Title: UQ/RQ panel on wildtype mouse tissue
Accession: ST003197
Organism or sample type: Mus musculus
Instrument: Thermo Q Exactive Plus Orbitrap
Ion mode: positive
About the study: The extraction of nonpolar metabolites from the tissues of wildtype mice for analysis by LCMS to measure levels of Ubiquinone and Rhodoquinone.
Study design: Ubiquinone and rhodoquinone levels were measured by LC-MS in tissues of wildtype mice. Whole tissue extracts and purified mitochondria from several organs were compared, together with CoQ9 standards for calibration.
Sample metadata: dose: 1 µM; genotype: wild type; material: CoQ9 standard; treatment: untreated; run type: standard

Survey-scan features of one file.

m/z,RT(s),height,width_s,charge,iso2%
835.589,503,2.8e4,2,-,-
944.713,503,2.8e4,2,-,-
783.598,503,2.8e4,1,-,-
965.718,503,2.5e4,4,-,-
843.691,503,2.3e4,2,-,-
902.727,503,2.2e4,1,-,-
771.600,503,2.2e4,2,-,-
833.601,503,2.2e4,9,-,-
721.498,503,1.8e4,15,-,-
731.568,503,1.7e4,1,-,-
702.534,503,1.6e4,173,-,-
874.782,503,1.6e4,5,-,-
900.784,503,1.5e4,1,-,-
614.491,503,1.9e4,2,-,-
605.419,504,2.4e4,2,-,-
792.596,504,1.8e4,2,-,-
843.719,504,2.8e4,8,-,-
967.695,504,2.5e4,2,-,-
657.513,504,2.4e4,3,-,-
957.710,504,2.4e4,4,-,-
793.579,504,2.3e4,4,1,-
948.715,504,2.3e4,1,-,-
795.613,504,2.2e4,1,-,-
815.639,504,2.1e4,2,-,-
812.617,504,2.0e4,3,-,-
861.613,504,2.0e4,3,-,-
853.719,504,1.8e4,3,-,-
970.737,504,1.7e4,11,-,-
789.604,504,1.6e4,4,-,-
797.569,504,2.8e4,1,-,-
880.650,504,2.4e4,2,-,-
703.402,504,2.3e4,5,-,-
784.600,504,1.8e4,1,-,-
855.653,504,3.3e4,2,-,-
837.598,504,3.0e4,1,-,-
872.753,504,3.0e4,1,-,-
673.496,504,2.2e4,1,-,-
902.710,504,2.2e4,3,-,-
904.675,504,2.2e4,1,-,-
760.570,504,1.9e4,3,-,-
648.479,504,1.6e4,2,-,-
776.580,504,1.6e4,7,-,-
899.747,504,3.3e4,2,-,-
888.783,504,2.7e4,1,-,-
830.642,504,1.7e4,6,-,-
901.685,505,2.0e4,1,-,-
845.607,505,1.8e4,2,-,-
853.628,505,1.8e4,1,-,-
670.429,505,1.6e4,7,-,-
967.709,505,2.1e4,1,1,-
748.552,505,1.8e4,3,-,-
659.528,505,1.7e4,2,-,-
767.533,505,1.5e4,1,-,-
749.540,505,1.5e4,6,-,-
788.602,505,2.3e4,3,-,-
783.592,505,2.0e4,1,-,-
737.539,505,2.1e4,3,-,-
677.488,506,1.7e4,1,-,-
757.587,506,1.8e4,2,-,-
710.510,506,1.6e4,2,-,-
677.479,506,2.8e4,4,-,-
792.590,506,1.7e4,3,-,-
903.638,506,3.1e4,2,-,-
827.603,506,2.4e4,2,-,-
793.587,506,2.0e4,1,-,-
825.577,506,1.9e4,1,-,-
769.606,506,1.8e4,2,-,-
605.419,506,2.3e4,8,-,-
732.550,506,1.9e4,15,-,-
745.561,506,1.6e4,3,-,-
833.603,506,1.6e4,2,-,-
859.678,506,2.3e4,2,-,-
955.727,506,2.1e4,3,-,-
853.611,506,2.1e4,2,1,-
614.491,506,1.9e4,3,-,-
791.555,506,1.8e4,2,-,-
947.689,507,3.5e4,5,1,-
903.667,507,3.5e4,2,1,-
872.757,507,3.1e4,1,-,-
945.717,507,3.1e4,1,-,-
952.716,507,2.9e4,2,-,-
825.596,507,2.8e4,3,-,-
629.479,507,2.8e4,13,-,-
877.751,507,2.6e4,1,-,-
729.407,507,2.5e4,6,-,-
783.567,507,2.4e4,1,-,-
930.659,507,2.4e4,2,-,-
838.620,507,2.3e4,2,-,-
645.452,507,2.2e4,3,1,-
703.417,507,2.1e4,2,-,-
675.504,507,2.1e4,6,-,-
900.689,507,2.1e4,5,-,-
828.607,507,2.0e4,2,-,-
648.475,507,2.0e4,5,-,-
962.731,507,1.6e4,8,-,-
849.637,507,1.6e4,3,-,-
796.542,507,1.6e4,12,-,-
864.639,507,2.2e4,1,-,-
672.522,507,1.8e4,1,-,-
737.528,507,1.7e4,1,-,-
784.597,507,1.6e4,3,-,-
786.582,507,2.1e4,4,-,-
829.622,507,1.8e4,2,-,-
969.737,507,1.8e4,2,-,-
750.531,507,1.6e4,25,-,-
963.720,507,2.6e4,3,-,-
967.718,507,2.2e4,1,-,-
821.618,507,1.9e4,3,-,-
954.734,508,2.7e4,6,-,-
759.563,508,2.3e4,3,-,-
769.594,508,2.2e4,3,-,-
847.624,508,2.2e4,6,-,-
760.576,508,2.1e4,15,-,-
659.528,508,2.0e4,6,-,-
642.512,508,1.7e4,11,-,-
670.416,508,1.6e4,2,-,-
826.610,508,1.5e4,6,-,-
835.578,508,2.8e4,6,-,-
864.655,508,2.3e4,1,-,-
812.613,508,1.9e4,2,-,-
971.745,508,1.9e4,1,1,-
847.613,508,1.9e4,1,-,-
731.551,508,1.9e4,7,-,-
817.583,508,1.6e4,1,1,-
809.572,508,2.3e4,2,-,-
687.443,508,2.0e4,15,-,-
878.748,508,1.6e4,4,-,-
942.722,508,3.5e4,4,-,-
797.573,508,3.2e4,3,-,-
880.657,508,3.1e4,4,-,-
930.674,508,2.8e4,1,-,-
961.718,508,2.8e4,11,-,-
967.706,508,2.7e4,3,1,-
757.590,508,2.6e4,6,-,-
619.436,508,2.6e4,9,-,-
823.598,508,2.6e4,4,-,-
814.631,508,2.5e4,2,-,-
815.628,508,2.5e4,3,-,-
723.507,508,2.2e4,27,-,-
946.722,508,2.2e4,3,-,-
838.622,508,2.1e4,1,-,-
902.717,508,2.1e4,3,-,-
874.810,508,2.0e4,2,-,-
800.578,508,2.0e4,4,-,-
900.780,508,1.9e4,3,-,-
830.644,508,1.8e4,4,-,-
971.729,508,1.8e4,1,-,-
791.561,508,1.8e4,2,-,-
880.753,508,1.7e4,5,-,-
873.752,508,1.7e4,4,-,-
807.581,508,1.7e4,2,-,-
753.513,508,1.6e4,2,-,-
973.739,508,1.6e4,12,-,-
743.571,508,1.5e4,1,-,-
631.471,509,1.9e4,7,-,-
789.598,509,1.9e4,6,-,-
945.718,509,3.4e4,3,-,-
837.589,509,2.7e4,1,-,-
901.690,509,2.5e4,2,-,-
759.568,509,2.4e4,3,-,-
877.748,509,2.3e4,3,-,-
635.463,509,2.2e4,14,-,-
948.702,509,1.9e4,2,-,-
820.608,509,1.8e4,15,-,-
809.582,509,2.4e4,1,-,-
799.583,510,3.5e4,1,-,-
817.589,510,1.6e4,11,1,-
649.448,510,3.4e4,12,-,-
773.570,510,3.3e4,9,-,-
775.573,510,3.2e4,4,-,-
837.609,510,3.1e4,3,-,-
963.731,510,3.0e4,5,-,-
859.689,510,2.6e4,3,1,-
771.608,510,2.6e4,5,-,-
952.717,510,2.5e4,1,-,-
957.705,510,2.5e4,3,-,-
845.609,510,2.4e4,4,-,-
965.733,510,2.4e4,1,1,-
823.629,510,2.3e4,3,-,-
861.622,510,2.0e4,3,-,-
874.785,510,2.0e4,3,-,-
803.610,510,2.0e4,2,-,-
831.625,510,2.0e4,3,-,-
851.604,510,1.9e4,2,-,-
767.541,510,1.9e4,2,-,-
971.743,510,1.9e4,2,-,-
904.675,510,1.8e4,1,-,-
747.551,510,1.8e4,8,1,-
741.562,510,1.7e4,0,-,-
890.799,510,1.7e4,1,-,-
791.550,510,1.6e4,1,-,-
777.575,510,1.6e4,21,-,-
797.558,510,3.0e4,1,-,-
861.604,510,2.1e4,1,-,-
677.472,510,2.1e4,1,-,-
810.569,510,1.9e4,1,-,-
969.733,510,1.7e4,1,-,-
744.579,510,1.6e4,13,-,-
766.523,510,2.2e4,1,-,-
751.527,510,1.5e4,3,-,-
